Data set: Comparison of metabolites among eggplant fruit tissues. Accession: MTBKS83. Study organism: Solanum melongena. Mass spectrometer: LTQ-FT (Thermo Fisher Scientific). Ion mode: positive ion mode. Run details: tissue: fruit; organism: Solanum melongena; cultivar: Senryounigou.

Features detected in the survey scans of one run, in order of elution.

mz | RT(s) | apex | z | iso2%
609.294 | 2695 | 2.5e3 | - | -
1139.779 | 2697 | 8.2e2 | - | -
540.633 | 2697 | 5.9e2 | - | -
540.947 | 2700 | 3.3e3 | - | -
1119.697 | 2700 | 2.8e3 | - | -
1126.686 | 2700 | 1.2e3 | - | -
1124.820 | 2700 | 9.1e2 | - | -
380.027 | 2700 | 8.9e2 | - | -
810.830 | 2700 | 8.1e2 | - | -
810.852 | 2700 | 7.3e2 | - | -
727.528 | 2700 | 7.1e2 | - | -
189.015 | 2700 | 6.5e2 | - | -
1140.701 | 2703 | 1.4e3 | - | -
1118.644 | 2703 | 1.1e3 | - | -
762.529 | 2706 | 2.5e3 | - | -
378.016 | 2706 | 2.2e3 | - | -
1133.708 | 2706 | 1.4e3 | - | -
738.508 | 2706 | 1.2e3 | - | -
304.641 | 2706 | 1.1e3 | - | -
686.519 | 2706 | 7.4e2 | - | -
726.528 | 2706 | 6.8e2 | - | -
391.284 | 2709 | 1.7e3 | - | -
1123.777 | 2709 | 1.6e3 | 1 | -
1125.741 | 2709 | 9.5e2 | - | -
376.053 | 2709 | 7.5e2 | - | -
609.267 | 2711 | 1.4e3 | - | -
745.523 | 2711 | 1.0e3 | - | -
540.592 | 2711 | 6.3e2 | - | -
1123.594 | 2714 | 1.7e3 | - | -
1132.656 | 2714 | 1.5e3 | - | -
1135.751 | 2714 | 1.2e3 | - | -
610.309 | 2714 | 7.4e2 | - | -
379.045 | 2714 | 6.7e2 | - | -
1123.761 | 2717 | 1.4e3 | - | -
304.642 | 2717 | 8.4e2 | - | -
266.233 | 2717 | 8.4e2 | - | -
574.491 | 2717 | 8.1e2 | - | -
707.432 | 2717 | 5.7e2 | - | -
740.459 | 2720 | 1.0e3 | - | -
1139.522 | 2720 | 9.0e2 | - | -
609.319 | 2720 | 6.2e2 | - | -
236.184 | 2723 | 2.5e3 | - | -
1118.551 | 2726 | 9.3e2 | - | -
1119.862 | 2726 | 9.0e2 | - | -
1118.476 | 2726 | 6.0e2 | - | -
381.026 | 2726 | 4.0e2 | - | -
810.394 | 2728 | 9.3e2 | - | -
1141.620 | 2728 | 6.9e2 | - | -
711.461 | 2728 | 5.5e2 | - | -
1123.896 | 2728 | 4.8e2 | - | -
377.033 | 2728 | 4.8e2 | - | -
378.005 | 2731 | 7.6e2 | - | -
378.040 | 2734 | 2.3e3 | - | -
308.001 | 2737 | 1.0e3 | - | -
745.486 | 2737 | 7.6e2 | 1 | -
551.330 | 2737 | 6.6e2 | - | -
1118.630 | 2740 | 1.5e3 | - | -
609.243 | 2740 | 9.5e2 | - | -
687.485 | 2740 | 8.2e2 | - | -
378.016 | 2743 | 2.1e3 | - | -
1118.855 | 2743 | 1.1e3 | - | -
811.396 | 2743 | 6.3e2 | - | -
1118.936 | 2743 | 5.7e2 | - | -
380.022 | 2745 | 1.1e3 | - | -
378.045 | 2745 | 9.4e2 | - | -
309.998 | 2745 | 9.3e2 | - | -
1132.875 | 2745 | 5.9e2 | - | -
1120.820 | 2745 | 5.0e2 | - | -
377.033 | 2748 | 6.4e2 | - | -
780.514 | 2748 | 5.3e2 | - | -
625.295 | 2748 | 5.0e2 | - | -
1118.643 | 2751 | 1.6e3 | - | -
1121.733 | 2751 | 1.1e3 | - | -
1133.616 | 2751 | 7.8e2 | - | -
376.019 | 2754 | 2.1e3 | - | -
377.044 | 2754 | 1.5e3 | - | -
626.279 | 2754 | 9.9e2 | - | -
1124.822 | 2754 | 7.9e2 | - | -
707.478 | 2754 | 6.8e2 | - | -
1120.785 | 2754 | 5.7e2 | - | -
1125.742 | 2754 | 5.0e2 | - | -
932.630 | 2757 | 2.8e3 | 1 | -
1120.755 | 2757 | 1.6e3 | - | -
188.017 | 2757 | 1.1e3 | - | -
188.018 | 2757 | 8.3e2 | - | -
1119.600 | 2757 | 7.3e2 | - | -
810.350 | 2757 | 5.8e2 | - | -
1120.863 | 2757 | 5.5e2 | - | -
379.033 | 2757 | 4.5e2 | - | -
540.947 | 2759 | 3.0e3 | - | -
304.634 | 2759 | 1.2e3 | - | -
378.051 | 2759 | 8.3e2 | - | -
1133.576 | 2759 | 7.9e2 | - | -
699.594 | 2759 | 7.0e2 | - | -
709.449 | 2759 | 5.8e2 | - | -
753.552 | 2762 | 2.5e3 | - | -
1494.505 | 2762 | 1.5e3 | - | -
559.353 | 2762 | 1.0e3 | - | -
189.015 | 2762 | 6.2e2 | - | -
610.308 | 2762 | 6.2e2 | - | -
1102.752 | 2765 | 1.6e3 | 1 | -
1102.580 | 2765 | 1.1e3 | - | -
810.391 | 2765 | 9.7e2 | - | -
1118.599 | 2765 | 9.2e2 | - | -
611.288 | 2765 | 7.8e2 | - | -
1139.532 | 2765 | 5.9e2 | - | -
540.615 | 2768 | 2.7e3 | - | -
1118.775 | 2768 | 2.6e3 | - | -
609.269 | 2768 | 1.3e3 | - | -
559.343 | 2768 | 7.4e2 | - | -
380.047 | 2768 | 7.0e2 | - | -
592.503 | 2768 | 6.4e2 | - | -
1132.788 | 2771 | 1.8e3 | - | -
1102.789 | 2771 | 1.8e3 | - | -
1125.715 | 2771 | 1.1e3 | - | -
1119.554 | 2771 | 9.0e2 | - | -
1134.708 | 2771 | 8.8e2 | - | -
1132.614 | 2771 | 8.8e2 | - | -
1125.563 | 2771 | 6.8e2 | - | -
378.016 | 2773 | 2.4e3 | - | -
754.555 | 2773 | 2.0e3 | - | -
376.048 | 2773 | 1.6e3 | - | -
886.557 | 2773 | 9.9e2 | - | -
562.322 | 2773 | 6.6e2 | - | -
235.163 | 2773 | 4.7e2 | - | -
469.354 | 2776 | 1.9e3 | 1 | -
872.555 | 2776 | 7.7e2 | - | -
810.350 | 2776 | 7.5e2 | - | -
932.572 | 2776 | 5.9e2 | - | -
381.036 | 2779 | 2.0e3 | - | -
591.498 | 2779 | 1.8e3 | - | -
712.500 | 2779 | 1.3e3 | - | -
561.838 | 2779 | 6.9e2 | - | -
378.016 | 2782 | 2.2e3 | - | -
1133.791 | 2782 | 1.6e3 | - | -
810.874 | 2784 | 1.1e3 | - | -
740.523 | 2784 | 8.7e2 | - | -
376.062 | 2784 | 7.8e2 | - | -
117.589 | 2784 | 6.9e2 | - | -
377.034 | 2784 | 5.9e2 | - | -
1132.569 | 2787 | 7.6e2 | - | -
1119.633 | 2790 | 1.0e3 | - | -
1102.831 | 2790 | 7.9e2 | - | -
764.553 | 2790 | 7.2e2 | - | -
236.180 | 2790 | 7.1e2 | - | -
747.505 | 2793 | 2.6e3 | - | -
871.553 | 2793 | 1.1e3 | - | -
699.597 | 2793 | 8.6e2 | - | -
611.288 | 2793 | 7.9e2 | - | -
550.830 | 2793 | 7.7e2 | - | -
379.032 | 2796 | 5.8e2 | - | -
189.015 | 2799 | 7.1e2 | - | -
188.013 | 2799 | 6.0e2 | - | -
378.045 | 2801 | 1.1e3 | - | -
1123.433 | 2801 | 7.0e2 | - | -
391.276 | 2801 | 5.4e2 | - | -
1134.797 | 2804 | 9.3e2 | - | -
1118.578 | 2804 | 8.5e2 | - | -
569.818 | 2804 | 6.5e2 | - | -
1141.746 | 2804 | 5.1e2 | - | -
864.258 | 2807 | 2.6e3 | - | -
506.254 | 2807 | 2.1e3 | - | -
1123.592 | 2807 | 1.7e3 | - | -
1125.787 | 2807 | 7.1e2 | - | -
727.510 | 2810 | 9.7e2 | - | -
745.486 | 2810 | 6.7e2 | - | -
1133.571 | 2810 | 6.4e2 | - | -
1119.635 | 2813 | 9.6e2 | - | -
610.309 | 2813 | 8.9e2 | - | -
376.054 | 2813 | 8.1e2 | - | -
379.046 | 2813 | 5.8e2 | - | -
188.018 | 2813 | 5.7e2 | - | -
378.015 | 2815 | 1.8e3 | - | -
1101.639 | 2818 | 1.2e3 | - | -
378.051 | 2818 | 7.4e2 | - | -
607.266 | 2818 | 5.5e2 | - | -
1118.775 | 2821 | 2.2e3 | - | -
1146.754 | 2821 | 1.1e3 | - | -
1123.591 | 2824 | 1.5e3 | - | -
1120.695 | 2827 | 9.9e2 | - | -
569.806 | 2827 | 9.2e2 | - | -
609.243 | 2827 | 8.1e2 | - | -
309.998 | 2827 | 7.7e2 | - | -
609.268 | 2830 | 1.3e3 | - | -
1134.711 | 2830 | 8.6e2 | - | -
378.044 | 2832 | 1.1e3 | - | -
569.828 | 2832 | 6.6e2 | - | -
1139.781 | 2835 | 8.3e2 | - | -
810.349 | 2835 | 6.9e2 | - | -
610.234 | 2838 | 5.8e2 | - | -
469.340 | 2838 | 5.4e2 | - | -
266.233 | 2841 | 6.4e2 | - | -
1139.486 | 2841 | 5.7e2 | - | -
376.019 | 2844 | 1.8e3 | - | -
1132.871 | 2844 | 8.4e2 | - | -
541.281 | 2846 | 1.5e3 | - | -
1123.817 | 2846 | 1.1e3 | - | -
1118.857 | 2846 | 1.0e3 | - | -
1141.706 | 2846 | 8.8e2 | - | -
379.030 | 2846 | 5.9e2 | - | -
509.269 | 2846 | 5.8e2 | - | -
391.263 | 2849 | 1.5e3 | - | -
1123.785 | 2849 | 1.2e3 | - | -
1141.617 | 2849 | 1.1e3 | - | -
562.321 | 2849 | 7.9e2 | - | -
1125.604 | 2849 | 7.6e2 | - | -
709.448 | 2849 | 7.3e2 | - | -
235.169 | 2849 | 3.8e2 | - | -
378.040 | 2852 | 2.2e3 | - | -
1120.697 | 2852 | 8.7e2 | - | -
1140.785 | 2852 | 5.6e2 | - | -
391.258 | 2852 | 5.2e2 | - | -
1140.477 | 2852 | 4.7e2 | - | -
510.291 | 2854 | 1.2e3 | - | -
1102.535 | 2854 | 8.0e2 | - | -
376.010 | 2854 | 7.8e2 | - | -
117.589 | 2854 | 7.3e2 | - | -
392.266 | 2854 | 6.6e2 | - | -
724.454 | 2854 | 5.1e2 | - | -
1102.639 | 2857 | 8.9e2 | - | -
1125.742 | 2857 | 8.2e2 | - | -
810.850 | 2857 | 7.3e2 | - | -
392.272 | 2857 | 6.7e2 | - | -
391.296 | 2859 | 2.7e3 | - | -
391.277 | 2859 | 2.5e3 | - | -
810.961 | 2859 | 1.1e3 | - | -
1139.474 | 2859 | 6.0e2 | - | -
1103.755 | 2859 | 5.0e2 | - | -
526.315 | 2862 | 1.1e3 | - | -
391.301 | 2862 | 1.1e3 | - | -
763.532 | 2862 | 9.8e2 | - | -
1125.560 | 2862 | 5.8e2 | - | -
195.641 | 2864 | 1.3e3 | - | -
392.267 | 2864 | 1.0e3 | - | -
1119.556 | 2864 | 7.5e2 | - | -
1134.802 | 2864 | 5.0e2 | - | -
687.496 | 2867 | 1.3e3 | - | -
377.033 | 2867 | 6.6e2 | - | -
392.282 | 2867 | 6.4e2 | - | -
713.512 | 2867 | 5.9e2 | - | -
435.251 | 2869 | 3.0e3 | - | -
698.556 | 2869 | 2.1e3 | - | -
391.269 | 2869 | 1.8e3 | - | -
391.263 | 2869 | 1.7e3 | - | -
1132.611 | 2869 | 7.1e2 | - | -
195.643 | 2869 | 5.1e2 | - | -
195.640 | 2872 | 1.1e3 | - | -
872.504 | 2875 | 6.3e2 | - | -
236.179 | 2875 | 4.3e2 | - | -
382.029 | 2877 | 1.1e3 | - | -
724.455 | 2877 | 8.0e2 | - | -
1123.432 | 2880 | 9.5e2 | - | -
569.817 | 2880 | 8.6e2 | - | -
377.044 | 2880 | 7.9e2 | - | -
699.560 | 2880 | 7.5e2 | - | -
1133.671 | 2880 | 6.4e2 | - | -
986.605 | 2882 | 1.1e3 | - | -
1123.472 | 2882 | 9.4e2 | - | -
724.422 | 2882 | 7.9e2 | - | -
378.006 | 2882 | 7.1e2 | - | -
707.482 | 2882 | 4.7e2 | - | -
377.041 | 2885 | 2.4e3 | - | -
1133.834 | 2885 | 1.2e3 | - | -
1120.756 | 2885 | 1.1e3 | - | -
1102.616 | 2885 | 9.1e2 | - | -
378.040 | 2888 | 2.9e3 | 1 | -
1123.761 | 2888 | 2.4e3 | 1 | 23
378.016 | 2888 | 2.1e3 | - | -
573.488 | 2888 | 1.4e3 | - | -
376.059 | 2888 | 6.8e2 | - | -
1123.864 | 2888 | 6.2e2 | - | -
376.032 | 2891 | 2.0e3 | - | -
871.552 | 2891 | 2.0e3 | 1 | -
872.605 | 2891 | 1.6e3 | - | -
609.266 | 2891 | 1.5e3 | - | -
188.017 | 2891 | 1.1e3 | - | -
712.500 | 2891 | 9.2e2 | - | -
810.460 | 2891 | 8.3e2 | - | -
1139.479 | 2891 | 8.3e2 | - | -
609.230 | 2891 | 8.0e2 | - | -
609.242 | 2891 | 6.7e2 | - | -
610.309 | 2891 | 6.1e2 | - | -
625.458 | 2893 | 1.7e3 | - | -
1124.593 | 2893 | 1.6e3 | - | -
885.553 | 2893 | 1.5e3 | - | -
551.853 | 2893 | 1.3e3 | - | -
435.775 | 2893 | 9.1e2 | - | -
117.589 | 2893 | 7.6e2 | - | -
435.782 | 2893 | 7.0e2 | - | -
380.023 | 2896 | 1.5e3 | - | -
562.322 | 2896 | 1.1e3 | - | -
380.027 | 2896 | 8.9e2 | - | -
236.179 | 2896 | 7.1e2 | - | -
1141.560 | 2896 | 7.0e2 | - | -
309.998 | 2899 | 1.1e3 | - | -
1139.523 | 2899 | 1.0e3 | - | -
1118.776 | 2902 | 2.1e3 | - | -
1123.588 | 2904 | 2.3e3 | - | -
1118.643 | 2904 | 1.4e3 | 1 | -
1124.822 | 2904 | 1.0e3 | - | -
1132.654 | 2904 | 9.8e2 | - | -
810.391 | 2904 | 8.3e2 | 2 | -
1139.825 | 2904 | 7.9e2 | - | -
1140.784 | 2904 | 7.4e2 | - | -
379.031 | 2904 | 7.2e2 | - | -
1494.518 | 2907 | 1.3e3 | - | -
308.001 | 2907 | 1.2e3 | - | -
687.495 | 2907 | 1.2e3 | - | -
1102.538 | 2907 | 9.6e2 | - | -
1119.830 | 2907 | 9.6e2 | - | -
1102.622 | 2910 | 9.7e2 | - | -
810.962 | 2910 | 8.8e2 | - | -
1124.867 | 2910 | 7.9e2 | - | -
1118.856 | 2910 | 7.4e2 | - | -
872.477 | 2910 | 5.2e2 | - | -
740.523 | 2913 | 1.2e3 | - | -
1126.687 | 2916 | 1.6e3 | - | -
1124.781 | 2916 | 1.3e3 | - | -
707.446 | 2916 | 9.9e2 | - | -
1133.709 | 2918 | 1.6e3 | - | -
745.420 | 2921 | 9.3e2 | - | -
712.500 | 2921 | 8.6e2 | - | -
1143.663 | 2921 | 7.7e2 | - | -
1125.517 | 2921 | 6.8e2 | - | -
189.015 | 2921 | 6.1e2 | - | -
380.012 | 2921 | 4.0e2 | - | -
739.511 | 2924 | 7.6e2 | - | -
745.486 | 2924 | 4.2e2 | - | -
469.354 | 2927 | 1.7e3 | - | -
704.522 | 2927 | 9.8e2 | - | -
871.473 | 2927 | 9.5e2 | - | -
873.533 | 2927 | 5.3e2 | - | -
377.022 | 2927 | 5.0e2 | - | -
608.310 | 2927 | 4.9e2 | - | -
304.641 | 2930 | 8.5e2 | - | -
608.268 | 2930 | 7.2e2 | - | -
391.300 | 2930 | 6.8e2 | - | -
724.438 | 2930 | 6.7e2 | - | -
376.054 | 2930 | 5.8e2 | - | -
561.837 | 2930 | 5.6e2 | - | -
872.503 | 2930 | 5.3e2 | - | -
1124.766 | 2933 | 1.4e3 | - | -
886.560 | 2933 | 9.6e2 | - | -
1120.784 | 2933 | 7.7e2 | - | -
607.244 | 2933 | 6.5e2 | - | -
780.554 | 2933 | 4.8e2 | - | -
1139.479 | 2935 | 8.8e2 | - | -
1123.433 | 2935 | 6.8e2 | - | -
376.019 | 2938 | 1.9e3 | - | -
702.213 | 2938 | 1.2e3 | - | -
721.454 | 2938 | 1.1e3 | - | -
1104.707 | 2938 | 1.0e3 | - | -
569.817 | 2938 | 9.8e2 | - | -
188.016 | 2938 | 8.6e2 | - | -
1118.649 | 2941 | 1.1e3 | - | -
569.806 | 2941 | 1.0e3 | - | -
1125.559 | 2941 | 8.6e2 | - | -
266.232 | 2941 | 7.1e2 | - | -
707.487 | 2941 | 7.0e2 | - | -
117.589 | 2941 | 6.8e2 | - | -
1101.609 | 2944 | 1.3e3 | - | -
1146.755 | 2944 | 9.9e2 | - | -
1109.663 | 2944 | 7.5e2 | - | -
607.266 | 2947 | 1.1e3 | - | -
1121.727 | 2947 | 8.8e2 | - | -
1118.595 | 2947 | 6.5e2 | - | -
117.590 | 2947 | 4.9e2 | - | -
378.016 | 2949 | 1.7e3 | - | -
551.854 | 2949 | 1.5e3 | - | -
1124.594 | 2949 | 1.1e3 | - | -
873.610 | 2949 | 8.4e2 | - | -
377.033 | 2949 | 6.0e2 | - | -
724.512 | 2949 | 5.0e2 | - | -
1125.710 | 2952 | 2.1e3 | - | -
1494.507 | 2952 | 1.2e3 | - | -
707.432 | 2955 | 1.2e3 | - | -
687.496 | 2955 | 1.2e3 | - | -
1139.697 | 2958 | 2.7e3 | - | -
1120.697 | 2958 | 1.2e3 | - | -
435.775 | 2958 | 8.2e2 | - | -
1133.573 | 2961 | 6.6e2 | - | -
378.051 | 2961 | 6.6e2 | - | -
435.789 | 2961 | 5.8e2 | - | -
391.289 | 2964 | 1.6e3 | - | -
738.508 | 2964 | 1.6e3 | - | -
712.499 | 2964 | 1.0e3 | - | -
561.829 | 2964 | 5.9e2 | - | -
280.264 | 2966 | 2.8e3 | - | -
540.612 | 2966 | 2.4e3 | - | -
1133.792 | 2966 | 1.6e3 | - | -
1132.613 | 2966 | 1.0e3 | - | -
1125.513 | 2966 | 7.1e2 | - | -
1123.592 | 2969 | 2.2e3 | - | -
1123.781 | 2969 | 1.5e3 | 1 | -
1125.602 | 2969 | 8.2e2 | - | -
1118.855 | 2969 | 7.8e2 | - | -
708.390 | 2969 | 4.3e2 | - | -
733.566 | 2972 | 1.1e3 | - | -
378.047 | 2972 | 8.8e2 | - | -
1119.556 | 2972 | 7.1e2 | - | -
